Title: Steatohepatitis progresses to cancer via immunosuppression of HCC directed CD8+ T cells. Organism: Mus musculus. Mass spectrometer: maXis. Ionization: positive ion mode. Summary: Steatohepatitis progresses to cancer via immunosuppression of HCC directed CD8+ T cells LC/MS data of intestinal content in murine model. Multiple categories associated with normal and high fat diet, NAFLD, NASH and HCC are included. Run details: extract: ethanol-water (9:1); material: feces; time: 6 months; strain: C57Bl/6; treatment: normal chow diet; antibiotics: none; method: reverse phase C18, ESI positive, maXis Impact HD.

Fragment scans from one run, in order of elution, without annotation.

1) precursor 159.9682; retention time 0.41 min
# HIGH [above 50% of base peak]
159.969
# MID [15-50%]
86.101,97.970,102.055,109.065,113.965,114.057,122.070,129.104,139.036,141.948,141.957,142.119,149.027,151.046
# LOW [below 15%]
114.124,131.975,142.088

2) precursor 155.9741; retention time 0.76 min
# HIGH [above 50% of base peak]
129.980,150.966,153.062
# MID [15-50%]
111.080,114.953,139.037,139.070

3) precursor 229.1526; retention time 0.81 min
# HIGH [above 50% of base peak]
229.152
# MID [15-50%]
114.069
# LOW [below 15%]
81.036,113.034,116.069,116.988,133.036,141.984,152.095,156.031,158.025,169.045,181.103,183.082,183.118,193.133,209.049,212.108

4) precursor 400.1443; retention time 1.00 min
# HIGH [above 50% of base peak]
136.062,400.142
# MID [15-50%]
137.059,170.082,268.119,339.154
# LOW [below 15%]
132.956,154.060,171.085,220.113,233.035,262.012,282.999,301.134,345.836,356.810,377.114,397.786

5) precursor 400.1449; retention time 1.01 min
# HIGH [above 50% of base peak]
136.060
# MID [15-50%]
268.108,400.147
# LOW [below 15%]
120.081,130.151,137.069,138.106,149.104,193.093,212.142,221.095,227.013,236.058,255.017,259.028,294.018,329.193,339.079

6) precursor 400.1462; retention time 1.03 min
# HIGH [above 50% of base peak]
136.060
# MID [15-50%]
268.103
# LOW [below 15%]
135.961,137.052,142.032,197.053,215.130,219.990,271.109,283.158,296.055,308.084,311.189,323.079,331.217,349.224,383.205,398.154

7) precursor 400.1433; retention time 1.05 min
# HIGH [above 50% of base peak]
136.062
# MID [15-50%]
268.100,400.142
# LOW [below 15%]
128.069,137.035,137.060,141.055,188.088,197.031,237.040,244.091,286.012,311.184,330.043,371.971,373.226,381.154,384.179

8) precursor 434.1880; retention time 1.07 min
# HIGH [above 50% of base peak]
434.184
# MID [15-50%]
170.165,195.045,201.059,204.066,274.153,313.185,323.152,405.262,409.235,432.101,432.190
# LOW [below 15%]
122.056,152.114,155.116,168.116,239.183,267.079

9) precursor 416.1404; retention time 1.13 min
# HIGH [above 50% of base peak]
152.058
# MID [15-50%]
135.026,166.088,359.236
# LOW [below 15%]
104.071,131.059,136.025,163.077,186.045,204.084,217.924,244.210,250.084,285.029,325.091,331.061,341.659,414.245

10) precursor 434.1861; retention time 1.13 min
# HIGH [above 50% of base peak]
434.186
# LOW [below 15%]
98.061,145.047,164.068,167.085,174.040,183.145,235.051,268.094,301.172,306.125,314.125,355.184,375.165,387.239,401.021,406.194,416.170

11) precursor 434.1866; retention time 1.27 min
# HIGH [above 50% of base peak]
434.190
# LOW [below 15%]
118.918,128.984,139.091,163.119,166.084,169.099,201.068,240.056,272.165,297.844,302.834,323.032,351.222,388.099,396.186,419.131,425.138

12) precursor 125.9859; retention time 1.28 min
# HIGH [above 50% of base peak]
84.961
# MID [15-50%]
102.972
# LOW [below 15%]
109.026,117.967,120.026

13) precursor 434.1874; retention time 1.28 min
# HIGH [above 50% of base peak]
434.187
# LOW [below 15%]
166.073,180.158,192.987,201.069,228.927,272.115,272.138,289.167,304.119,306.142,308.851,319.167,336.179,394.181,409.872,414.089,415.095

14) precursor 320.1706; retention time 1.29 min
# HIGH [above 50% of base peak]
320.170
# MID [15-50%]
119.058,151.033,217.000,278.002,303.148
# LOW [below 15%]
120.079,156.003,194.040,197.890,210.898,226.935,229.112,276.078,281.253,292.031,294.058,300.899

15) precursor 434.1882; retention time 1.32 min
# HIGH [above 50% of base peak]
434.188
# LOW [below 15%]
126.107,169.094,181.112,186.950,198.160,207.062,208.016,215.083,235.059,272.140,286.068,299.743,308.209,331.021,364.422,387.006,431.187

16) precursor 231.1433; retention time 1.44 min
# HIGH [above 50% of base peak]
231.140
# MID [15-50%]
114.067,211.052,214.118
# LOW [below 15%]
98.975,143.117,146.060,152.079,161.103,176.000,186.089,189.099,190.959,192.943,195.114,201.122,213.130,223.053

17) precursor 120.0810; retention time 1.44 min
# HIGH [above 50% of base peak]
120.081
# LOW [below 15%]
103.056

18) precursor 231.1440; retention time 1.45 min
# HIGH [above 50% of base peak]
231.142
# MID [15-50%]
114.065,137.061,180.081,202.040,213.103
# LOW [below 15%]
84.084,86.092,114.049,122.107,147.119,156.063,159.004,173.014,185.100,212.033,212.057,227.281

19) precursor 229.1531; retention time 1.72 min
# HIGH [above 50% of base peak]
229.150
# MID [15-50%]
116.069,172.091,220.018
# LOW [below 15%]
86.094,122.077,125.026,136.038,140.070,141.019,149.057,158.071,159.973,161.082,166.092,174.140,184.065,184.100

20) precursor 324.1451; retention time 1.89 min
# HIGH [above 50% of base peak]
324.146
# MID [15-50%]
110.074,120.082,130.065,136.082,147.108,150.079,170.059,181.047,195.087,244.095,322.133,322.182
# LOW [below 15%]
149.053,159.091,181.095,288.098,307.093

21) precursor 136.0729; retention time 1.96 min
# HIGH [above 50% of base peak]
99.947,115.044,118.066

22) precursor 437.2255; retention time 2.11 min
# HIGH [above 50% of base peak]
437.225
# MID [15-50%]
86.097,175.117,420.183,428.711,435.181,435.241
# LOW [below 15%]
116.070,183.149,203.097,212.098,290.133,380.207,411.213,418.193,429.221,434.697,435.303

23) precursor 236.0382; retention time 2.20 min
# HIGH [above 50% of base peak]
162.054
# MID [15-50%]
79.059,86.097,115.071,120.079,134.057,136.073,140.075,148.040,156.078,163.043,164.033,179.116,208.016,212.131,220.029,221.022,233.982

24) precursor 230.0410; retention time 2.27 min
# HIGH [above 50% of base peak]
158.097,230.039
# MID [15-50%]
86.098,143.070,168.080,188.071,214.085
# LOW [below 15%]
108.994,128.067,128.105,129.069,130.058,130.082,139.097,144.076,146.059,158.057,159.100

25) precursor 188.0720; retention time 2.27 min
# HIGH [above 50% of base peak]
188.072
# MID [15-50%]
142.069
# LOW [below 15%]
84.083,94.079,98.976,112.021,129.100,141.109,144.049,148.040,153.967,157.153,161.127,162.056,166.031,175.024,178.131,181.970

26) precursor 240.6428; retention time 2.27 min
# HIGH [above 50% of base peak]
129.101,159.111
# MID [15-50%]
84.082,113.966,120.079,131.065,142.021,147.116,149.080,166.087,177.207,187.108,190.097,193.083,205.088,219.088,223.067,239.049

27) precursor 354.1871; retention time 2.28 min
# HIGH [above 50% of base peak]
120.081,354.191
# MID [15-50%]
127.083,147.114,207.064,219.114,255.140,260.197,276.089,291.129,351.720,352.177,352.213
# LOW [below 15%]
129.102,177.033,184.062,217.132,248.151

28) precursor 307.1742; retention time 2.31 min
# HIGH [above 50% of base peak]
307.173
# MID [15-50%]
84.079,86.098,112.086,128.078,130.064,130.085,156.074,162.091,163.116,186.064,218.076,247.058,252.156,262.146,290.162,292.081,305.168

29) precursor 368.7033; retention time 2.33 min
# HIGH [above 50% of base peak]
86.098,120.080,281.151
# MID [15-50%]
88.039,136.077,147.095,201.124,234.126,262.117,271.145,282.155,306.192,350.131,352.178,362.203,367.163,367.190,368.704

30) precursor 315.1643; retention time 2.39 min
# HIGH [above 50% of base peak]
114.065,253.121,315.164
# MID [15-50%]
86.098,120.080,166.060,250.098,278.103,313.155
# LOW [below 15%]
210.112,237.106,260.094,277.116,279.105,291.141,294.183,297.156,300.367

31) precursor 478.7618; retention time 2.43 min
# HIGH [above 50% of base peak]
478.760
# LOW [below 15%]
101.070,116.069,120.081,129.102,157.097,185.092,196.145,263.135,371.100,386.719,476.178,476.250,476.751,477.122,477.178,477.208,477.261

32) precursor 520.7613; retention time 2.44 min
# HIGH [above 50% of base peak]
128.070,170.080,188.091
# MID [15-50%]
427.214,520.762
# LOW [below 15%]
110.060,120.081,159.075,171.083,195.075,205.099,221.093,292.128,342.165,374.196,427.721,518.257,519.201

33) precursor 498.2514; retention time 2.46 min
# HIGH [above 50% of base peak]
495.295
# MID [15-50%]
128.070,170.080,188.091,496.297
# LOW [below 15%]
100.076,155.116,171.083,225.087,289.136,374.190,404.708,421.211,452.253,466.268,467.276,478.270,498.252

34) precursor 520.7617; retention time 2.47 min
# HIGH [above 50% of base peak]
170.079,188.090
# MID [15-50%]
128.068,171.078,189.090,201.122,221.093,272.174,342.152,427.216,518.216,518.256,519.255
# LOW [below 15%]
110.060,343.133,374.185,475.247,518.170

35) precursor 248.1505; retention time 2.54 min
# HIGH [above 50% of base peak]
225.090,248.151
# MID [15-50%]
155.116,229.200
# LOW [below 15%]
91.056,98.101,112.109,120.053,129.139,137.024,148.051,156.118,173.062,202.138,226.094,227.146,230.200,240.141

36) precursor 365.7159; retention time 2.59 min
# HIGH [above 50% of base peak]
86.098
# MID [15-50%]
115.088,120.080,130.085,136.074,143.081,146.056,159.088,201.123,234.025,243.102,248.018,294.681,301.118,358.185,363.713,364.163,365.718

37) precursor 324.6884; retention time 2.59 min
# HIGH [above 50% of base peak]
120.081,324.688
# MID [15-50%]
124.075,147.113,157.096,177.098,231.097,242.111,316.185,323.160
# LOW [below 15%]
109.071,121.079,124.114,129.101,160.084,167.083,169.837,315.698

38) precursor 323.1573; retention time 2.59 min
# HIGH [above 50% of base peak]
84.081,110.064,122.060,124.073,129.102,130.083,147.111,148.871,157.096,181.093,182.086,185.094,230.114,305.152,307.113,310.138,316.182,321.154

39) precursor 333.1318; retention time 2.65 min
# HIGH [above 50% of base peak]
297.106
# MID [15-50%]
116.070,120.082,123.040,143.114,160.085,161.057,173.128,177.107,179.068,244.169,246.112,279.096,284.081,305.111,331.066,331.165,333.134

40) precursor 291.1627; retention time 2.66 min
# HIGH [above 50% of base peak]
291.161
# LOW [below 15%]
81.073,86.097,130.044,149.066,157.112,184.097,189.071,198.092,202.094,207.069,235.073,235.166,237.124,241.035,244.096,254.124,259.050

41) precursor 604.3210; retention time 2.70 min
# HIGH [above 50% of base peak]
604.319
# MID [15-50%]
206.116,520.279
# LOW [below 15%]
136.074,150.091,170.081,180.102,207.121,216.123,275.172,277.188,360.148,384.224,435.168,521.271,550.279,586.315,602.325

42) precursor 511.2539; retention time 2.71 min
# HIGH [above 50% of base peak]
267.118
# MID [15-50%]
86.097,511.260
# LOW [below 15%]
166.063,188.073,210.086,215.018,245.131,247.090,268.123,269.139,331.161,385.661,417.722,446.186,508.277,509.183,509.239

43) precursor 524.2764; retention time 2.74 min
# HIGH [above 50% of base peak]
524.277
# MID [15-50%]
84.082,86.098,116.068,136.082,299.078,317.094,385.735,386.228,429.248,442.271,459.256,515.273,521.304,521.771,521.803,522.271,522.297

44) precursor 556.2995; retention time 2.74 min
# HIGH [above 50% of base peak]
213.123
# MID [15-50%]
136.076,214.123,553.286,553.793
# LOW [below 15%]
200.134,227.103,229.107,273.097,273.141,311.146,315.163,344.179,424.160,437.760,470.160,473.289,554.278

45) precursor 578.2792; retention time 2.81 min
# HIGH [above 50% of base peak]
578.277
# LOW [below 15%]
136.076,156.070,169.090,173.091,185.095,185.163,213.137,215.138,243.126,331.139,349.135,415.210,481.226,482.236,534.240,563.285,575.279

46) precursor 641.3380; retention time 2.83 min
# HIGH [above 50% of base peak]
641.339
# MID [15-50%]
104.051,126.053,182.078,197.122,213.158,219.070,338.234,355.197,498.238,500.817,571.784,624.314,632.322,638.256,638.328,639.287,639.336

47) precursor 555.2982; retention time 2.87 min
# HIGH [above 50% of base peak]
213.123,555.302
# MID [15-50%]
136.074,139.048,141.064,147.114,209.053,209.088,227.112,278.106,512.226,552.219
# LOW [below 15%]
120.081,156.074,187.141,248.067,251.119,327.127

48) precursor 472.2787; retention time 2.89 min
# HIGH [above 50% of base peak]
472.282
# MID [15-50%]
86.097,120.083,206.116,213.129,236.127,297.116,313.170,438.203,455.240,469.294,470.177,470.226,470.262
# LOW [below 15%]
84.085,137.061,204.135,304.168

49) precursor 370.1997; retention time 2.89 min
# HIGH [above 50% of base peak]
370.195
# MID [15-50%]
120.080,129.073,129.100,136.077,182.052,187.147,217.138,288.190,315.193,338.171,353.206,355.214,367.702,368.197
# LOW [below 15%]
86.099,155.830,175.118

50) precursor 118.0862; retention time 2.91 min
# HIGH [above 50% of base peak]
118.084
# LOW [below 15%]
89.038,115.054

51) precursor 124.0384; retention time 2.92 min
# HIGH [above 50% of base peak]
124.039
# LOW [below 15%]
113.961

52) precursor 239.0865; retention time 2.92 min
# HIGH [above 50% of base peak]
239.083
# MID [15-50%]
105.046,133.088,187.047
# LOW [below 15%]
95.049,103.037,159.942,192.107,193.221,200.015,207.016,216.096,221.018,222.069

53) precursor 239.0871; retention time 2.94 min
# HIGH [above 50% of base peak]
239.089
# LOW [below 15%]
86.098,107.046,111.998,120.078,125.072,134.058,134.995,154.065,159.025,174.081,178.108,193.058,196.070,197.049,197.887,208.149,224.163

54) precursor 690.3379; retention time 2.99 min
# HIGH [above 50% of base peak]
213.121,690.336
# MID [15-50%]
86.097,120.081,182.074,187.104,205.083,672.333,688.355
# LOW [below 15%]
181.084,199.074,201.119,318.140,396.670,424.208,451.262,606.303,688.837

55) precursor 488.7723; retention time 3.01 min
# HIGH [above 50% of base peak]
86.098,120.080,261.160,373.207,488.773
# MID [15-50%]
110.017,177.055,185.113,187.061,187.107,230.075,233.160,399.743,409.228,474.245,477.262,487.183,487.262

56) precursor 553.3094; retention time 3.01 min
# HIGH [above 50% of base peak]
159.111,553.308
# MID [15-50%]
84.079,86.100,87.057,97.028,120.081,147.107,164.076,187.102,205.104,207.116,216.994,227.099,295.152,550.305,550.818,551.305

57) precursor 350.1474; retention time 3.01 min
# HIGH [above 50% of base peak]
130.064
# MID [15-50%]
350.150
# LOW [below 15%]
120.079,131.068,136.031,143.117,161.065,170.060,174.041,191.114,207.161,215.179,236.170,287.115,330.138,348.167,348.193,348.215

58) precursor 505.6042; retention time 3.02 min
# HIGH [above 50% of base peak]
505.605
# MID [15-50%]
84.080,86.098,136.072,157.071,166.051,183.073,187.150,235.106,248.147,267.120,271.099,344.110,373.192,422.178,484.266,503.229,503.277

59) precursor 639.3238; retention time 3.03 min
# HIGH [above 50% of base peak]
639.318
# MID [15-50%]
83.050,116.070,120.080,218.106,221.133,251.135,263.133,295.162,315.097,323.156,331.182,341.166,385.205,585.293,621.309,636.271,637.303

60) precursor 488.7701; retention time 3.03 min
# HIGH [above 50% of base peak]
86.096,120.082,233.166,276.158,390.196,488.767
# MID [15-50%]
94.068,114.067,130.086,147.111,149.062,227.112,265.119,373.202,469.238,474.256,486.254,487.251

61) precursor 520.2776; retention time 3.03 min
# HIGH [above 50% of base peak]
520.274
# MID [15-50%]
206.116,518.283
# LOW [below 15%]
120.075,157.108,169.059,213.161,251.144,256.094,263.145,309.092,347.963,404.231,425.243,426.243,507.286,507.488,518.239

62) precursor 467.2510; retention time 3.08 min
# HIGH [above 50% of base peak]
467.247
# MID [15-50%]
86.098,136.075,151.046,177.055,204.105,216.094,229.112,292.204,450.270,464.227,464.933,465.174,465.216,465.300
# LOW [below 15%]
359.269,362.212,429.210

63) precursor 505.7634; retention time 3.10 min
# HIGH [above 50% of base peak]
120.081,505.765
# MID [15-50%]
267.147,295.140
# LOW [below 15%]
129.105,147.110,215.136,245.120,277.114,296.141,326.172,373.205,424.185,474.251,503.280,504.160,504.215,504.263

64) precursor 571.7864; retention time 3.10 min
# HIGH [above 50% of base peak]
128.069,170.080,188.090
# MID [15-50%]
120.081,171.078,181.049,189.092,251.118,279.117,289.138,342.168,478.251,478.757,561.277,568.820,570.258,571.783
# LOW [below 15%]
121.082

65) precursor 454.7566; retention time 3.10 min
# HIGH [above 50% of base peak]
453.185,454.761
# MID [15-50%]
86.098,120.081,129.098,130.064,147.109,161.089,189.085,201.125,207.113,243.098,260.192,261.168,262.076,326.072,350.138,445.750

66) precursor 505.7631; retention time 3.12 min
# HIGH [above 50% of base peak]
120.080,505.763
# MID [15-50%]
295.144,373.205
# LOW [below 15%]
121.084,147.112,215.138,258.142,267.148,268.164,276.155,424.166,474.264,503.218,503.249,503.265,503.302,504.130

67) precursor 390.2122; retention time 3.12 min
# HIGH [above 50% of base peak]
120.082
# MID [15-50%]
86.097,104.055,110.071,131.081,147.109,195.080,201.132,212.099,277.121,343.697,357.192
# LOW [below 15%]
121.087,159.091,168.084,260.201,384.211,388.192

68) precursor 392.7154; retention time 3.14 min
# HIGH [above 50% of base peak]
120.080,217.136
# MID [15-50%]
86.098,104.054,110.072,130.086,131.084,147.111,172.114,245.125,276.137,294.177,337.859,384.208,390.217,390.728,390.884,392.719

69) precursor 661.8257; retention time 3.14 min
# HIGH [above 50% of base peak]
661.826
# MID [15-50%]
132.085,136.073,169.061,186.084,193.093,256.118,315.128,319.123,415.182,419.116,501.200,569.283,614.294,652.324,653.166,659.267,660.280

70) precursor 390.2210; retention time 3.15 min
# HIGH [above 50% of base peak]
390.220
# MID [15-50%]
86.099,120.080,217.134
# LOW [below 15%]
104.054,127.088,143.122,172.117,195.068,215.115,261.158,269.125,338.189,344.195,361.231,381.708,386.203,388.250

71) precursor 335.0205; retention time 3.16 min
# HIGH [above 50% of base peak]
255.064
# MID [15-50%]
199.074,256.072,318.172,333.149,335.021
# LOW [below 15%]
86.102,125.082,140.002,184.052,202.075,215.079,228.091,302.713,306.149,315.173,318.045,319.157

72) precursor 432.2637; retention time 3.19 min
# HIGH [above 50% of base peak]
432.266
# MID [15-50%]
86.097,116.072,119.051,120.080,136.074,147.113,185.126,187.108,249.156,260.193,271.066,279.094,299.150,375.206,378.163,430.205,430.257

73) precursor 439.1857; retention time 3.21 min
# HIGH [above 50% of base peak]
422.163,439.191
# MID [15-50%]
116.072,131.081,136.077,183.101,199.128,220.051,228.133,244.062,323.091,326.232,348.118,351.146,362.166,403.237,436.256,437.206

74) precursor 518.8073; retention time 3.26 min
# HIGH [above 50% of base peak]
509.799,518.810
# MID [15-50%]
86.097,120.082,147.113,510.304
# LOW [below 15%]
140.070,184.107,197.131,202.123,212.099,230.115,242.147,270.146,446.305,473.230,510.791,516.309
